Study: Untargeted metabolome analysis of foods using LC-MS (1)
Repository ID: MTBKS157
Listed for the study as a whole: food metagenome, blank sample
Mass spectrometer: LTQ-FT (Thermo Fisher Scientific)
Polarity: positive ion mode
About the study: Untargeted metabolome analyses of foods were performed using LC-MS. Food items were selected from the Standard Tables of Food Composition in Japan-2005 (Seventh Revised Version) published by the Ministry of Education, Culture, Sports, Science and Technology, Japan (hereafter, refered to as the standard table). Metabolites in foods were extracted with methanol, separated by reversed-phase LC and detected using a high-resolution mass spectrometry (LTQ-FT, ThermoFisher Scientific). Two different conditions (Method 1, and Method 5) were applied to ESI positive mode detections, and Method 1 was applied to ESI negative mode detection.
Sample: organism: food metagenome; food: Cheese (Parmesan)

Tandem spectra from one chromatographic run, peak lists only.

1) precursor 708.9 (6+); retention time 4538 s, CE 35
+++ (33-100%)	692.3,761.9,798.5,802.0,976.5,977.2,1001.5,1957.9,1974.1,1987.5,1997.3,1998.0
++ (8-33%)	736.5,764.4,781.5,782.1,795.3,951.8

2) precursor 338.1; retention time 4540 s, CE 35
+++ (33-100%)	292.1

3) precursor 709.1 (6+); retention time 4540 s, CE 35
+++ (33-100%)	1978.9,1998.8
++ (8-33%)	668.7,688.6,747.1,798.3,801.5,940.9,951.7,1002.2,1912.4,1916.4,1964.2,1969.6,1977.7,1980.1,1987.7,1989.2

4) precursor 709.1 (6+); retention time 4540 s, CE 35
+++ (33-100%)	1833.7,1925.2,1930.5,1999.4
++ (8-33%)	692.1,801.3,977.2,1923.1,1943.7,1960.7,1963.5,1970.1,1974.9,1978.7,1980.8,1994.0,1994.9,1997.8

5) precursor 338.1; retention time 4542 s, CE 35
+++ (33-100%)	292.1
+ (0-8%)	320.4

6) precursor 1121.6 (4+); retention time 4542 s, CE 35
+++ (33-100%)	1092.7,1196.1,1248.3,1348.7,1945.2
++ (8-33%)	1008.7,1064.3,1512.2,1828.9,1941.1,1961.7,1978.3,1981.3,1982.1,1992.2,1994.6,1997.5,1999.2

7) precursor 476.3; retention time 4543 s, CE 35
+++ (33-100%)	335.3,458.3
+ (0-8%)	243.2,261.1,283.3,304.4,317.4,359.0,400.3,406.0,415.3,423.0,432.9,440.2,456.6,459.2

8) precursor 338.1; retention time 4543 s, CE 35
+++ (33-100%)	292.2
+ (0-8%)	319.2,320.4

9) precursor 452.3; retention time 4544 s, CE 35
+++ (33-100%)	311.2
++ (8-33%)	434.2
+ (0-8%)	381.0,381.9

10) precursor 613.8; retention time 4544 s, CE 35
+++ (33-100%)	568.7,589.8,595.3,604.4
++ (8-33%)	235.4,347.1,353.5,395.5,437.3,495.4,524.3,567.2,569.5,579.7,582.6,594.1,596.2,606.2

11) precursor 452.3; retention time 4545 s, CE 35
+++ (33-100%)	311.3
+ (0-8%)	406.4,433.6,434.4

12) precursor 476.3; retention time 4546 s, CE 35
+++ (33-100%)	335.4,458.2
++ (8-33%)	415.3
+ (0-8%)	175.2,249.3,261.2,299.5,341.4,342.9,358.8,361.5,426.9,433.1,434.8,456.9,459.2,467.0

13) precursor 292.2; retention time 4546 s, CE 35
+++ (33-100%)	166.0,274.1
++ (8-33%)	246.1
+ (0-8%)	120.0,275.0,291.8

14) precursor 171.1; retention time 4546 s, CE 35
+++ (33-100%)	153.1
+ (0-8%)	135.1

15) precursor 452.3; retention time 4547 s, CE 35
+++ (33-100%)	311.2
+ (0-8%)	434.2

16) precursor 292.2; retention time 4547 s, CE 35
+++ (33-100%)	166.1,274.2
++ (8-33%)	246.0
+ (0-8%)	120.0,200.2,292.2

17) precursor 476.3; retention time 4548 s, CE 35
+++ (33-100%)	335.4,458.2
+ (0-8%)	243.1,281.2,304.6,320.3,341.4,346.5,378.5,398.1,415.4,417.2,420.4,429.5,433.0,441.2,459.3,467.4

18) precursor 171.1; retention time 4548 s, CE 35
+++ (33-100%)	153.0
+ (0-8%)	135.1

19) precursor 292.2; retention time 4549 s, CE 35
+++ (33-100%)	166.0,274.2
++ (8-33%)	246.1
+ (0-8%)	119.9,292.2

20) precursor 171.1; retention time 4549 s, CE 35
+++ (33-100%)	153.0
+ (0-8%)	135.0

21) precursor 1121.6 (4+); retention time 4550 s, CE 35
+++ (33-100%)	1008.6,1092.4,1196.3,1248.2,1348.7,1996.5
++ (8-33%)	990.1,1064.2,1073.8,1512.8,1611.0,1918.3,1950.1,1962.9,1978.9,1987.6,1988.3,1994.1

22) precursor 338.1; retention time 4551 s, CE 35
+++ (33-100%)	293.2
++ (8-33%)	292.3
+ (0-8%)	321.3,327.1

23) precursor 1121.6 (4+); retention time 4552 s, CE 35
+++ (33-100%)	1997.3
++ (8-33%)	1195.6,1348.4,1841.5,1938.4,1970.6
+ (0-8%)	990.1,1151.7,1835.0,1874.0,1905.0,1921.8,1973.5,1974.6,1975.2,1979.9,1989.4,1992.0

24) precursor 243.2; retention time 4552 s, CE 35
+++ (33-100%)	98.9
++ (8-33%)	70.8,225.0
+ (0-8%)	84.9,126.1,163.1,173.0,189.2,197.1,199.2,202.0,206.6,207.2,215.1,222.4,226.0,234.2

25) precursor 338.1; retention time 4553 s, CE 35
+++ (33-100%)	293.1
++ (8-33%)	292.1
+ (0-8%)	321.2

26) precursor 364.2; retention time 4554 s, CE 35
+++ (33-100%)	346.2
+ (0-8%)	166.1,279.4

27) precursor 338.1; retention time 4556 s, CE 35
+++ (33-100%)	293.1
++ (8-33%)	292.3
+ (0-8%)	320.5,321.3

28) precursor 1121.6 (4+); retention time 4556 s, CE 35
+++ (33-100%)	1008.6,1196.1,1248.0,1348.4,1858.7,1869.5,1907.4,1912.1,1959.7,1962.3,1974.7,1977.2,1988.5
++ (8-33%)	1092.7,1418.6,1943.9,1956.7,1987.0

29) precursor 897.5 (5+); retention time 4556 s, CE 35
+++ (33-100%)	1905.0,1931.3,1959.6,1969.4,1977.5,1980.1,1981.8,1983.3
++ (8-33%)	868.7,874.1,1829.5,1882.2,1963.3,1971.8,1976.9,1978.5,1987.0,1991.4

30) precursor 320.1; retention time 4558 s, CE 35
+++ (33-100%)	274.1
++ (8-33%)	248.1
+ (0-8%)	170.0,202.1,235.1,256.0,276.2,302.1

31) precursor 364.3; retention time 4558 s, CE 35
+++ (33-100%)	346.3
+ (0-8%)	166.1,318.2,347.4

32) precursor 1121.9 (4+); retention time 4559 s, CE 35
+++ (33-100%)	1247.9,1348.4,1986.0,1987.0,1991.3
++ (8-33%)	1008.7,1064.4,1092.4,1248.5,1902.1,1903.5,1927.2,1932.9,1945.0,1945.8,1971.2,1990.3,1992.9

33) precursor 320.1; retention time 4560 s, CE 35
+++ (33-100%)	274.1
++ (8-33%)	248.1
+ (0-8%)	155.9,169.9,202.0,235.0,243.6,302.2

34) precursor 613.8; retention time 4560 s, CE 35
+++ (33-100%)	369.4,395.7,472.4,490.9,498.4,545.7,568.8,577.2,595.4,596.3
++ (8-33%)	171.2,297.2,325.2,354.2,381.1,396.5,569.4,578.0

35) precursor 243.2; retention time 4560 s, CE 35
+++ (33-100%)	98.9,207.2,225.0
++ (8-33%)	71.0
+ (0-8%)	126.1,127.0,143.1,155.1,172.9,189.3

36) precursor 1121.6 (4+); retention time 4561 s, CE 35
+++ (33-100%)	1930.0,1964.2
++ (8-33%)	1893.6,1959.0,1967.8
+ (0-8%)	990.1,1042.6,1063.7,1073.7,1195.7,1247.7,1248.3,1512.2,1899.4,1955.7,1969.3,1980.8,1986.7

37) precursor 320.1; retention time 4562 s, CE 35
+++ (33-100%)	274.1
+ (0-8%)	202.0,230.1,235.2,248.1,302.1

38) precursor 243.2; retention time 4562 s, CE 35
+++ (33-100%)	98.9,207.2,225.1
++ (8-33%)	70.9
+ (0-8%)	117.1,135.2,141.0,155.0,172.8,183.0,189.1,197.1,202.1,228.0

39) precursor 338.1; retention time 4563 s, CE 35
+++ (33-100%)	292.2

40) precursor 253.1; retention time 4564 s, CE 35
+++ (33-100%)	150.9,235.3,253.2
++ (8-33%)	129.0,179.1,225.2,234.7,238.1
+ (0-8%)	104.9,141.0,153.0,157.1,169.1,195.2,199.0,205.3,216.6,217.3

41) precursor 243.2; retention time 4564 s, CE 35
+++ (33-100%)	98.9,207.1,225.0
+ (0-8%)	70.9,125.2,126.7,142.9,154.1,155.0,189.0,222.1,228.1

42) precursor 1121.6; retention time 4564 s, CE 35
+++ (33-100%)	667.1,990.0
++ (8-33%)	890.2,924.0,962.1,1031.9,1079.1

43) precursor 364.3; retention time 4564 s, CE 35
+++ (33-100%)	346.3
+ (0-8%)	117.3,125.0,166.0,195.0,198.4,250.7,262.5,266.3,276.3,279.5,318.0,322.4,328.3,329.2,334.1,356.2

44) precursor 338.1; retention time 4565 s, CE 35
+++ (33-100%)	292.2

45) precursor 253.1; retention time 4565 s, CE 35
+++ (33-100%)	151.0
++ (8-33%)	129.1,164.8,179.1,186.3,197.1,207.1,217.2,225.3,235.2,253.1
+ (0-8%)	109.1,136.9,162.0,195.1,212.1,234.1,238.1

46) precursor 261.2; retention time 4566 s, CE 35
+++ (33-100%)	121.2,185.3,207.1,216.2,231.3,233.2,243.2
++ (8-33%)	131.9,149.0,159.1,170.8,178.9,194.0,197.5,201.2,217.2,219.9,244.0

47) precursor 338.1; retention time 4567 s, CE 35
+++ (33-100%)	292.2

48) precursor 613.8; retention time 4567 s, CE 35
+++ (33-100%)	353.3,595.5,596.4
++ (8-33%)	309.3,354.5,355.6,390.3,468.8,481.5,551.5,570.2,577.3,578.0
+ (0-8%)	407.4,483.6,508.4,538.2,571.3

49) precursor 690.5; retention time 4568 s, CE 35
+++ (33-100%)	569.6,646.0,646.7
++ (8-33%)	221.3,332.3,353.5,404.7,497.5,553.2,554.0,613.0,616.6,628.3,647.9,655.6,658.0,670.3,672.4

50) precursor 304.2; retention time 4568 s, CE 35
+++ (33-100%)	258.2

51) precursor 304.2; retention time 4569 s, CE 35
+++ (33-100%)	258.2
+ (0-8%)	286.3

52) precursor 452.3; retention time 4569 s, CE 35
+++ (33-100%)	311.3
++ (8-33%)	434.2
+ (0-8%)	309.4,366.5,382.0,406.3,433.5

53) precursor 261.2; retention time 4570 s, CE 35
+++ (33-100%)	160.1,219.9,225.0,243.2
++ (8-33%)	87.1,145.0

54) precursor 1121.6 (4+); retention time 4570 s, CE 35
+++ (33-100%)	1987.2
++ (8-33%)	990.1,1008.3,1064.0,1103.2,1151.8,1248.1,1348.1,1418.3,1932.8,1936.9,1969.4,1972.4,1973.1,1975.2,1978.6,1985.9,1999.6

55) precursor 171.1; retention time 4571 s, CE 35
+++ (33-100%)	153.0
+ (0-8%)	135.1

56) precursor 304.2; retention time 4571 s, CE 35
+++ (33-100%)	258.1

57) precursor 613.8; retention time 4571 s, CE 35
+++ (33-100%)	353.3,568.1,577.2,595.4,596.2
++ (8-33%)	219.4,359.0,394.4,441.1,481.3,497.0,505.6,526.2,532.7,554.2,559.3,566.6,569.3

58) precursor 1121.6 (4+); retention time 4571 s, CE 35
+++ (33-100%)	1977.9
++ (8-33%)	1932.3,1988.9,1994.4
+ (0-8%)	989.8,1008.5,1195.7,1247.9,1880.0,1916.0,1951.9,1962.5,1980.4,1981.2,1981.9,1982.5,1995.1,1997.5

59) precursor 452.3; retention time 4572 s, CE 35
+++ (33-100%)	311.3
++ (8-33%)	434.3
+ (0-8%)	309.0,366.5,380.7,381.9,406.3,433.4

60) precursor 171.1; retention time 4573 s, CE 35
+++ (33-100%)	153.0
+ (0-8%)	135.2

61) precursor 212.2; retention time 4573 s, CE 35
+++ (33-100%)	184.2,194.1,195.1
++ (8-33%)	133.9,138.0,149.9,169.9,191.8,196.9
+ (0-8%)	127.3,140.1,156.1,166.1,176.2,179.9,183.1,204.1,210.5

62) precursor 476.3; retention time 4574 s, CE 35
+++ (33-100%)	335.3,458.3
++ (8-33%)	341.4
+ (0-8%)	153.2,243.4,261.3,307.5,337.0,354.8,357.0,360.3,373.3,409.3,415.2,422.1,426.9,444.5,459.2

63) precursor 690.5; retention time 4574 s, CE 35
+++ (33-100%)	371.1,380.3,642.4,667.0,672.3
++ (8-33%)	220.8,241.0,365.0,456.5,472.2,486.4,592.9,628.5,640.5,646.5,653.3,655.7,683.8

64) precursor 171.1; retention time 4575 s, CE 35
+++ (33-100%)	153.0
+ (0-8%)	135.1

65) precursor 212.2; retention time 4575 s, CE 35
+++ (33-100%)	124.1,152.2,168.1,185.1,194.1
++ (8-33%)	128.0,195.2

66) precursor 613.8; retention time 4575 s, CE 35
+++ (33-100%)	353.4,551.5,596.3,605.6
++ (8-33%)	276.1,297.2,367.0,370.2,491.6,518.0,539.3,550.8,575.9,581.8,582.8,584.9,586.5,595.4

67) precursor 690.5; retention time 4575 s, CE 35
+++ (33-100%)	598.3,605.0,616.5,659.1,666.2,672.3,673.6
++ (8-33%)	375.5,492.3,511.4,528.0,531.4,554.6,594.3,628.6,630.8,646.8,652.2

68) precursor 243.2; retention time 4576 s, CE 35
+++ (33-100%)	207.1,225.0
++ (8-33%)	98.9
+ (0-8%)	70.9,173.0,189.1

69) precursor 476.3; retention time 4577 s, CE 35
+++ (33-100%)	335.3,458.2
++ (8-33%)	432.2
+ (0-8%)	242.1,242.9,246.0,253.5,256.9,261.3,278.1,341.0,354.8,412.3,414.2,415.3,432.9,440.2,441.4

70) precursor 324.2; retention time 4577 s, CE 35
+++ (33-100%)	268.1
+ (0-8%)	212.2,306.2

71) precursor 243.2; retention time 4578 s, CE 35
+++ (33-100%)	207.2,225.1
++ (8-33%)	98.9
+ (0-8%)	71.0,141.1,165.1,169.1,173.0,189.1,228.2

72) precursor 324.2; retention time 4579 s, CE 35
+++ (33-100%)	268.2
+ (0-8%)	212.2,306.2

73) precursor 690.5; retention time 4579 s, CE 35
+++ (33-100%)	286.5,306.6,422.2,430.2,518.7,544.5,559.2,560.8,602.5,624.2,628.0,644.6,646.7,654.2,665.3,672.0,673.7
++ (8-33%)	632.2

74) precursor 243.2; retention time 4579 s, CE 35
+++ (33-100%)	208.2,226.1
+ (0-8%)	98.9,100.0,126.1,149.0,156.0,174.0,184.2,190.2,197.4,216.2
